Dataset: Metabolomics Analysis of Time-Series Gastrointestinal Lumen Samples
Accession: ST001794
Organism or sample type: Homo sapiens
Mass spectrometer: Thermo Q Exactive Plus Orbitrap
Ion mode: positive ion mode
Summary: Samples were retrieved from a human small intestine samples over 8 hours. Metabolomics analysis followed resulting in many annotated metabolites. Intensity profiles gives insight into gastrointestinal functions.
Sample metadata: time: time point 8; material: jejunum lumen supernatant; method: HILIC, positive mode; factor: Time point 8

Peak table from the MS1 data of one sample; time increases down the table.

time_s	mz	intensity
220	120.0811	5.5e5
221	123.1000	8.5e5
221	358.2961	8.4e5
221	403.3622	1.7e6
221	214.1501	4.8e5
221	356.2805	3.0e5
222	74.0966	1.7e6
222	370.2962	3.6e5
222	77.0389	1.4e6
222	60.0447	8.2e5
222	178.1343	3.3e5
223	150.0917	1.2e6
223	259.2024	3.1e5
223	330.1708	2.9e5
224	61.0400	6.6e5
224	245.1501	2.6e5
224	101.0793	6.1e5
225	465.3333	2.8e5
225	168.0659	5.4e5
226	214.0356	4.2e5
227	74.0966	1.8e6
227	111.0919	4.6e5
229	178.1231	1.5e6
229	139.0506	1.4e6
229	214.0325	6.3e5
230	74.0966	1.8e6
231	77.0388	1.5e6
231	88.1123	8.7e5
232	200.1075	4.7e5
233	188.1075	2.5e6
233	358.2961	6.8e5
233	214.1472	5.5e5
233	214.0297	3.4e5
233	470.2888	1.6e6
233	245.1866	4.7e5
234	166.1231	9.8e5
234	375.3307	1.7e6
235	124.0760	3.8e5
236	92.0371	2.9e5
236	214.1497	5.6e5
